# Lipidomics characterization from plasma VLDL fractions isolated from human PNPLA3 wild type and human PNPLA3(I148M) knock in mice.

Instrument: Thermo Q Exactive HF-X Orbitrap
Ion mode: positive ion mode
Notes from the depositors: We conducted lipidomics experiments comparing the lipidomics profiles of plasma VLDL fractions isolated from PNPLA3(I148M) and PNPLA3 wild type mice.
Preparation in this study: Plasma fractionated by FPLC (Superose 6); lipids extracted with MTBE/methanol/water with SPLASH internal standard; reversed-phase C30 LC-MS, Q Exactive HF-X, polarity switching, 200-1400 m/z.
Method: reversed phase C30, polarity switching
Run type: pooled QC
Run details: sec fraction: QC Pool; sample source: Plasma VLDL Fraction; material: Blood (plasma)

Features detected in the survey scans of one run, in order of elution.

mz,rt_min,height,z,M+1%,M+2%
207.1605,15.97,2.6e5,-,-,-
350.2663,15.97,2.4e5,-,-,-
243.1094,15.97,2.3e5,-,-,-
374.3027,15.97,2.3e5,-,-,-
752.5213,15.97,2.2e5,-,-,-
259.1401,15.97,2.2e5,-,-,-
760.6685,15.97,2.0e5,-,-,-
705.5914,15.97,1.8e5,-,-,-
626.5143,15.97,1.8e5,-,-,-
204.1174,15.97,1.8e5,-,-,-
313.1168,15.97,1.7e5,-,-,-
725.6087,15.99,6.9e5,1,23,-
789.6822,15.99,4.6e5,1,60,-
705.6391,15.99,3.8e5,-,-,-
893.2090,15.99,3.7e5,1,72,-
281.1971,15.99,3.2e5,-,-,-
786.6873,15.99,1.9e5,-,-,-
679.5759,16.00,4.6e5,1,54,-
892.2079,16.00,3.9e5,-,-,-
336.3107,16.00,3.0e5,-,-,-
240.1148,16.00,3.0e5,-,-,-
213.1096,16.00,2.6e5,-,-,-
339.1775,16.00,1.7e5,-,-,-
658.5966,16.02,2.5e5,1,59,-
877.2594,16.02,2.0e5,-,-,-
730.5751,16.03,4.1e5,1,40,-
229.1547,16.05,2.2e5,-,-,-
814.6327,16.06,8.7e5,-,-,-
249.1708,16.06,1.7e5,-,-,-
221.1760,16.06,1.7e5,-,-,-
746.5639,16.08,2.3e5,-,-,-
232.1122,16.08,2.1e5,-,-,-
1130.2950,16.09,3.2e5,1,100,89
257.1245,16.09,2.4e5,-,-,-
277.1406,16.11,2.1e5,-,-,-
273.1669,16.14,6.6e5,-,-,-
250.1777,16.14,6.3e5,-,-,-
865.2468,16.15,1.1e6,-,-,-
751.5172,16.15,7.3e5,-,-,-
909.2751,16.16,7.8e5,-,-,-
